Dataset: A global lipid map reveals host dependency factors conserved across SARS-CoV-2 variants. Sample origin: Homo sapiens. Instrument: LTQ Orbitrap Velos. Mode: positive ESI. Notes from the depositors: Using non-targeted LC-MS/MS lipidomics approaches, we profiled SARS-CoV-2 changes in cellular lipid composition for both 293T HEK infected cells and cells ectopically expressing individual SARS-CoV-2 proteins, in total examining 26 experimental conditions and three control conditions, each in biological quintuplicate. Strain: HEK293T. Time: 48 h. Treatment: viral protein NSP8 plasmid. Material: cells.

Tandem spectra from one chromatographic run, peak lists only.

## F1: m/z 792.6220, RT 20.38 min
strong (>30%): 184.073
medium (5-30%): 104.107 262.253 607.560 651.535 733.512
weak (<5%): 146.982 280.264 333.727 587.541

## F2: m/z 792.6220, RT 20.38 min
strong (>30%): 607.592 651.554 734.604
medium (5-30%): 184.113 262.283 605.600 606.825 612.702 733.530 774.748

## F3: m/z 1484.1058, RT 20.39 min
strong (>30%): 730.658 750.723 752.821 756.614 1112.209 1117.476 1130.165 1133.610
medium (5-30%): 736.811 1020.791

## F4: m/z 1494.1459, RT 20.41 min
strong (>30%): 734.599 760.640
medium (5-30%): 748.640 774.651 943.666 1435.144
weak (<5%): 917.695

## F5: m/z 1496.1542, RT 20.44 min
strong (>30%): 734.680 735.657 736.622 760.643 761.640 762.632
medium (5-30%): 749.650 774.713 775.724 1437.195

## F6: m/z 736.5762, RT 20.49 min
strong (>30%): 184.073
medium (5-30%): 185.077 186.078

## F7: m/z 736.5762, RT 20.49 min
strong (>30%): 184.091
medium (5-30%): 185.086 186.074

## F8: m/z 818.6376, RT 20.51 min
strong (>30%): 184.030 760.611
medium (5-30%): 578.291 633.564 677.759 759.733
weak (<5%): 578.896 758.906 782.459

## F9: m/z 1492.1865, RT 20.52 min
strong (>30%): 731.711 732.663 760.631 761.670 943.661 944.730
medium (5-30%): 774.579 775.673
weak (<5%): 730.680 746.614

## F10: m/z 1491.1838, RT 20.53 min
strong (>30%): 731.618 760.557 943.637
medium (5-30%): 730.698 774.652 942.775
weak (<5%): 713.526 745.686 761.423

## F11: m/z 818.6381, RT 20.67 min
strong (>30%): 677.568 760.614
medium (5-30%): 633.698 759.482
weak (<5%): 184.131

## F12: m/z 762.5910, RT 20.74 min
strong (>30%): 184.074
medium (5-30%): 185.077 186.078

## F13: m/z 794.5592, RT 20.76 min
strong (>30%): 652.625 653.597
medium (5-30%): 184.058 651.641

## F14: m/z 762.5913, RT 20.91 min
strong (>30%): 184.019
medium (5-30%): 185.016 186.036
weak (<5%): 506.283 719.476

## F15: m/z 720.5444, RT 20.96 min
strong (>30%): 579.550
medium (5-30%): 577.567 578.681
weak (<5%): 580.156

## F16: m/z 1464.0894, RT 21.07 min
strong (>30%): 577.591 1397.818
medium (5-30%): 603.548 604.474 718.297 744.760 745.755 1125.588 1178.069
weak (<5%): 492.427

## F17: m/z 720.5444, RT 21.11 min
strong (>30%): 579.526
medium (5-30%): 184.030 577.503 578.652

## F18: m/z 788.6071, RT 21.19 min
strong (>30%): 184.074
medium (5-30%): 185.077 186.078

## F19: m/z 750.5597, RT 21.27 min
strong (>30%): 184.074
medium (5-30%): 185.077 186.078

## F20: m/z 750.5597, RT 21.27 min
strong (>30%): 184.041 706.513 707.639
medium (5-30%): 185.120 186.049 364.279 392.378 609.670 625.552 626.599

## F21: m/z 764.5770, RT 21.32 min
strong (>30%): 378.323 387.325
medium (5-30%): 404.344 746.641
weak (<5%): 280.307 361.396 623.608

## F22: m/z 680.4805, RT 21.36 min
strong (>30%): 535.423 556.884 557.714 663.594
medium (5-30%): 293.207 301.211 537.046 592.687 619.461 662.619

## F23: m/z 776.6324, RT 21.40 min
strong (>30%): 184.023
medium (5-30%): 185.048 186.029 385.318 392.360 733.667
weak (<5%): 652.686 732.917

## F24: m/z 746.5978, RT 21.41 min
strong (>30%): 184.029
medium (5-30%): 185.039 186.052 605.580

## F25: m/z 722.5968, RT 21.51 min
strong (>30%): 184.074
medium (5-30%): 185.077 186.078

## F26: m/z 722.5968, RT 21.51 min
strong (>30%): 184.038 185.064
medium (5-30%): 186.054

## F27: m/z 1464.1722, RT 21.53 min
strong (>30%): 720.677 744.621
medium (5-30%): 720.042 734.628 758.652 927.667 1405.195
weak (<5%): 903.843

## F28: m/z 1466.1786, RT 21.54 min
strong (>30%): 720.609 721.643 722.615 744.626 745.623 746.627
medium (5-30%): 734.598 760.700 929.692 1407.114

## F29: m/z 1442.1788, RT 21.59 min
strong (>30%): 720.640 721.637 722.661
medium (5-30%): 734.656 735.735 736.730 904.831 905.813 1383.166
weak (<5%): 903.585

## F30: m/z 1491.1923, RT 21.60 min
strong (>30%): 720.577 721.606 744.653 745.695 746.656 747.658 770.647 771.653
medium (5-30%): 784.637 1432.219

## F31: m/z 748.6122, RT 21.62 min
strong (>30%): 184.098
medium (5-30%): 185.106 186.081 705.535
weak (<5%): 607.684

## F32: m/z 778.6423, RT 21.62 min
strong (>30%): 386.329 387.340 390.335 392.337 393.359 394.362 760.614
medium (5-30%): 385.318 389.375 637.562

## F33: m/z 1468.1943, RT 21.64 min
strong (>30%): 720.562 721.582 722.584 746.578 747.645 748.600
medium (5-30%): 734.514 735.566 761.707 930.654

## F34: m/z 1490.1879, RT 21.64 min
strong (>30%): 720.643 744.661 746.679 770.676
medium (5-30%): 734.701 743.713 760.531 769.786 784.654 953.746

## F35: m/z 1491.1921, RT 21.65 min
strong (>30%): 746.574 747.617
medium (5-30%): 760.661 761.676 929.564 930.676
weak (<5%): 721.720 772.688 1434.170

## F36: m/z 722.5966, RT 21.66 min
strong (>30%): 184.074
medium (5-30%): 185.077 186.078

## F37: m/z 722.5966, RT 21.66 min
strong (>30%): 184.068 185.051
medium (5-30%): 186.021

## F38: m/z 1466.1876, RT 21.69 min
strong (>30%): 720.613 746.619
medium (5-30%): 734.679 760.661 903.660 929.693 1407.116

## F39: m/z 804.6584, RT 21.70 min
strong (>30%): 419.300 605.566 619.662 663.596 745.670 746.674 761.574
medium (5-30%): 386.362 418.409 768.492

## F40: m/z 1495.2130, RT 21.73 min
strong (>30%): 746.679 747.682 748.692 749.707
medium (5-30%): 761.759 762.702 763.701 930.828 931.725 932.719

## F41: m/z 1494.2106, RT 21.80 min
strong (>30%): 746.612 747.603 748.598
medium (5-30%): 760.649 761.635 762.640 930.711 1435.213
weak (<5%): 929.843 931.580

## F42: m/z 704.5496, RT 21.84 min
strong (>30%): 339.290 340.293 341.296
medium (5-30%): 184.073 266.285 267.289 313.275 314.278 364.262 365.264

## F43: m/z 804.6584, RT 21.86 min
strong (>30%): 390.273 415.315
medium (5-30%): 523.314 663.509 786.534
weak (<5%): 605.720 703.537

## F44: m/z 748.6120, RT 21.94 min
strong (>30%): 184.074
medium (5-30%): 185.077 186.078
weak (<5%): 748.619

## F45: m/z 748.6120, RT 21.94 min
strong (>30%): 184.072
medium (5-30%): 185.106 186.056

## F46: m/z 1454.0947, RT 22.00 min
strong (>30%): 720.793 734.599 917.584
medium (5-30%): 720.077 749.111 750.618 819.827 822.850 1208.421 1257.219

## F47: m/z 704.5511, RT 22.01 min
strong (>30%): 365.339 563.582
medium (5-30%): 340.415 341.377 364.329 366.335 392.320 393.380 394.391 686.638

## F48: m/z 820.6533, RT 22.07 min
strong (>30%): 184.074
medium (5-30%): 104.107 146.982 637.555 761.547
weak (<5%): 679.565

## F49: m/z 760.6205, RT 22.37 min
strong (>30%): 184.030
medium (5-30%): 185.038 760.612

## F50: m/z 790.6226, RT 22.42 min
strong (>30%): 184.067
medium (5-30%): 185.067 186.066 441.253 506.336 747.572

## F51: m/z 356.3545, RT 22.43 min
strong (>30%): 106.092 160.049 209.247 265.283 267.106 326.367 337.363
medium (5-30%): 268.061 309.316 341.908

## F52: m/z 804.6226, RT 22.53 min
strong (>30%): 746.450
medium (5-30%): 184.058 392.321 413.357 605.618
weak (<5%): 185.047 744.938 786.610

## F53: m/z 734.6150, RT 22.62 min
strong (>30%): 593.625
medium (5-30%): 184.059 537.700 555.459 636.723
weak (<5%): 494.394 614.676

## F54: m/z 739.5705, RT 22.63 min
strong (>30%): 558.619 695.582 696.691
medium (5-30%): 164.066 400.357 559.655 560.674 561.737 576.657 577.752

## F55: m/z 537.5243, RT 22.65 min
strong (>30%): 225.278 239.303 263.286 281.243 297.365
medium (5-30%): 113.153 141.096 155.183 183.116 519.841

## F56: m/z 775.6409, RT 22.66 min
strong (>30%): 184.042 634.648 651.695 677.678 717.587
medium (5-30%): 632.657 633.665 650.769 716.816 733.609

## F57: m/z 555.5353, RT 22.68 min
strong (>30%): 268.305 537.538
medium (5-30%): 285.347 341.221 360.234 387.264 401.415 497.419 523.434 538.541

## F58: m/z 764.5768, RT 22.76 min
strong (>30%): 262.241 584.560 721.528
medium (5-30%): 184.029 586.638 602.609 623.624 639.662
weak (<5%): 386.176 641.588

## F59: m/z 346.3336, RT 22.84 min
strong (>30%): 254.298 272.334
medium (5-30%): 96.109 97.117 109.102 121.143 135.115 149.119 158.177 271.341

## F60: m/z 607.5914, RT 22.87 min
strong (>30%): 495.266 551.328
medium (5-30%): 97.101 126.829 135.162 137.923 174.108 439.203 471.284 578.698

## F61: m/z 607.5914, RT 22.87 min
strong (>30%): 300.268 347.380 348.331 551.305 572.577 590.517
medium (5-30%): 299.278 301.306 346.411 495.264

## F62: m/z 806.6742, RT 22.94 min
strong (>30%): 392.339 415.371 418.365 420.406 421.465 422.430 497.393 788.639
medium (5-30%): 665.763 748.705

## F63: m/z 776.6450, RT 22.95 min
strong (>30%): 184.086 733.582
medium (5-30%): 185.088 414.336 635.653
weak (<5%): 186.169 483.398 653.714

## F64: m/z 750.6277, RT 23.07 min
strong (>30%): 184.073
medium (5-30%): 185.077 186.078

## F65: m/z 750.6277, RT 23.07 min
strong (>30%): 184.050
medium (5-30%): 185.025 186.042

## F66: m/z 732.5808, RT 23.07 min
strong (>30%): 184.073 367.321 368.324 369.327
medium (5-30%): 266.286 267.288 339.289 340.294 364.263 365.264

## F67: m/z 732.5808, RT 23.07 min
strong (>30%): 364.289 365.328 366.329 368.381 714.665
medium (5-30%): 367.380 369.389 392.384 393.333 394.386

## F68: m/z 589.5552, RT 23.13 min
strong (>30%): 95.086 97.065 97.101 109.101 121.101 135.117 279.269 307.300 589.560
medium (5-30%): 107.086

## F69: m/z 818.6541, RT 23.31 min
strong (>30%): 184.037
medium (5-30%): 185.045
weak (<5%): 186.045

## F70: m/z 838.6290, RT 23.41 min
strong (>30%): 146.982 633.583 654.608 655.561
medium (5-30%): 653.605 778.601 779.556 838.632
weak (<5%): 467.254 652.601

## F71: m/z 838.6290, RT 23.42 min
strong (>30%): 779.802
medium (5-30%): 655.601 778.688
weak (<5%): 777.782

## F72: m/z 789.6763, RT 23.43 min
strong (>30%): 184.027
medium (5-30%): 185.023 185.972 771.673
weak (<5%): 770.662

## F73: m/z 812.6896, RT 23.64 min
strong (>30%): 184.074 207.998
medium (5-30%): 146.983 264.269 265.273 309.199 387.281 629.898 765.346 810.525

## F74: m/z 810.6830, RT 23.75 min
strong (>30%): 146.982 184.074 626.587 627.600 751.569
medium (5-30%): 164.009 418.341 605.583 647.597 669.579

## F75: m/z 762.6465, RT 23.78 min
strong (>30%): 184.024 621.586
medium (5-30%): 577.603
weak (<5%): 185.098 565.714 583.623 664.674 719.410

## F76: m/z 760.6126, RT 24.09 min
strong (>30%): 184.021 368.329 392.297 393.260 394.253 742.615
medium (5-30%): 364.231 365.255 367.320 369.301

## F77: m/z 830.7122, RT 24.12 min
strong (>30%): 184.074
medium (5-30%): 185.077 186.078

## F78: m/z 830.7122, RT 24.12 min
strong (>30%): 184.044
medium (5-30%): 185.024 668.744 787.636
weak (<5%): 186.106 786.768

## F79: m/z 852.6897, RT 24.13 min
strong (>30%): 184.074 852.692
weak (<5%): 146.982 792.597

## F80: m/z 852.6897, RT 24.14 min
strong (>30%): 184.048 792.723 793.711
medium (5-30%): 672.724 711.724 791.841

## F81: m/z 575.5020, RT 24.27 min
strong (>30%): 237.224 264.163 265.210 293.296 335.254 500.425 501.447 556.689 557.638
medium (5-30%): 319.300

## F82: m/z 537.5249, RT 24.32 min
strong (>30%): 225.213 263.322 281.211 297.307
medium (5-30%): 113.075 127.132 141.149 155.135 169.135 239.235

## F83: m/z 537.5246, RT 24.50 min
strong (>30%): 281.244 297.284
medium (5-30%): 113.108 123.120 127.086 137.112 183.224 225.251 282.268 519.543

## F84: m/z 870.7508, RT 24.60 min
strong (>30%): 794.683
medium (5-30%): 184.007 632.677 650.617 811.847 812.652

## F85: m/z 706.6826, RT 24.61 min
strong (>30%): 184.074
medium (5-30%): 197.934 235.100 253.189 270.129 326.258 357.352 383.447 387.232 454.224

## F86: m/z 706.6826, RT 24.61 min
strong (>30%): 184.181 414.474 565.701 579.751 580.455 630.832 647.006 648.574 675.536 688.772

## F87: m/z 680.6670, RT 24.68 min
strong (>30%): 604.715 622.461 662.586 663.569
medium (5-30%): 275.205 291.253 297.227 327.128 537.383 554.541

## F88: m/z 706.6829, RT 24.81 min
strong (>30%): 183.951 580.392 688.702
medium (5-30%): 335.350 565.633 579.489 646.400 648.465 679.495 687.876

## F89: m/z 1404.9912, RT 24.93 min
strong (>30%): 740.440 760.854 856.796 858.421 867.659 870.200 1246.877 1300.839 1349.298 1386.733

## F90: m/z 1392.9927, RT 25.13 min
strong (>30%): 547.522 765.479 790.553 797.736 800.000 817.576 871.518 1136.774 1349.386 1375.270

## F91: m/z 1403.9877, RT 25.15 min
strong (>30%): 828.600 840.275 854.545 879.628 971.869 1368.071 1386.226
medium (5-30%): 801.771 827.760 851.671

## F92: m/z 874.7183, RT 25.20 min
strong (>30%): 184.063
medium (5-30%): 185.033 186.134

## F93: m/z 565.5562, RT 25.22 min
strong (>30%): 155.142 169.111 183.135 253.250 291.354 297.328 309.272
medium (5-30%): 113.087 127.080 141.093

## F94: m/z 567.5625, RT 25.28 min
strong (>30%): 127.135 141.117 155.071 170.218 184.209 254.299 291.349 298.367 310.330 311.363

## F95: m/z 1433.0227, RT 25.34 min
strong (>30%): 825.364 840.519 857.727 872.587 885.973 886.611 1141.721 1150.220 1362.916 1374.913

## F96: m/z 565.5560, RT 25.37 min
strong (>30%): 253.286 281.287 291.327 297.278 309.308
medium (5-30%): 113.110 127.157 141.134 155.193 239.213

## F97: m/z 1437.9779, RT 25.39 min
strong (>30%): 274.970 575.504 589.520
medium (5-30%): 95.086 256.960 561.488 603.537
weak (<5%): 121.101 135.117 265.254

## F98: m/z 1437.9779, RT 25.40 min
strong (>30%): 575.554 589.568 849.461 863.470
medium (5-30%): 561.574 603.578 835.498 837.466 875.471 877.487

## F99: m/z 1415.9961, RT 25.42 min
strong (>30%): 523.648 821.461 824.572 837.599 839.537 849.471 877.405 1133.568 1257.792 1397.352

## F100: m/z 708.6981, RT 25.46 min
strong (>30%): 632.764 650.662 690.682
medium (5-30%): 560.688 571.118 584.451 672.787 675.736 676.568 691.727

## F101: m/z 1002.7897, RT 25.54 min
strong (>30%): 738.684 983.813 984.893
medium (5-30%): 504.523 605.788 656.779 720.608 766.681 819.856 942.789

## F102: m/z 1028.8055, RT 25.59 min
strong (>30%): 764.624
medium (5-30%): 504.270 746.581 844.820 845.946 968.762 969.796 982.791 998.939 1010.866

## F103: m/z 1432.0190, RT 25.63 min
strong (>30%): 825.514 827.751 837.621 853.771 854.539 855.587 857.637 871.527 882.760 885.594

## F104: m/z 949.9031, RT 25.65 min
strong (>30%): 399.359 605.600
medium (5-30%): 268.301 338.306
weak (<5%): 949.904

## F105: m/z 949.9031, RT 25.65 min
strong (>30%): 399.717 605.644 606.257

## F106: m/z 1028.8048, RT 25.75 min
strong (>30%): 504.471 764.722 946.763 969.396 982.775 995.874 996.958 998.848 1010.902
medium (5-30%): 968.645

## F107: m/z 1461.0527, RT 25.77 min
strong (>30%): 198.974 278.941 296.952
medium (5-30%): 463.222 575.502 589.524 731.456 873.459 885.462 887.486

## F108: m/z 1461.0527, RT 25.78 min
strong (>30%): 853.595 855.464 859.442 867.385 869.490 871.548 873.484 885.499 887.627 899.423

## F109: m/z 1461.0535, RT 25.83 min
strong (>30%): 853.468 854.390 858.012 867.581 871.483 872.538 885.609 886.528
medium (5-30%): 576.548 860.593

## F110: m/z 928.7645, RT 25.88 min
strong (>30%): 184.074
medium (5-30%): 185.077 186.078 910.664

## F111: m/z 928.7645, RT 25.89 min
strong (>30%): 910.744
medium (5-30%): 506.339 796.644 868.702 911.816
weak (<5%): 645.500 880.615

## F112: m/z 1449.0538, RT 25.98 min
strong (>30%): 853.491 854.493 855.528 871.614 872.584 873.635 874.685 899.527
medium (5-30%): 856.540 1192.998

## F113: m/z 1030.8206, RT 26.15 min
strong (>30%): 504.447 766.607 948.721
medium (5-30%): 748.678 847.754 962.866 970.934 1000.955 1012.044 1012.884

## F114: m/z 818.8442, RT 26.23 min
strong (>30%): 268.337 551.535 552.180
medium (5-30%): 605.672

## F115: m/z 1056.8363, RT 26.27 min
strong (>30%): 792.718 873.817 974.815 988.752 996.105 996.875 997.849 1037.937 1039.000
medium (5-30%): 872.929

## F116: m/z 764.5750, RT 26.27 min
strong (>30%): 493.563 521.464 745.580 746.620
medium (5-30%): 465.504 467.485 491.420 519.476 547.548 549.563

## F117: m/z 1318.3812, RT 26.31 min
strong (>30%): 866.499 1273.920 1277.304 1301.389
medium (5-30%): 730.758 937.005 961.014 1249.362 1287.300 1302.100

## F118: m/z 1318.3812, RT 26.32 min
strong (>30%): 1258.135 1266.773 1267.847 1300.214
medium (5-30%): 715.255 879.779 1037.973 1236.802 1274.318 1281.979
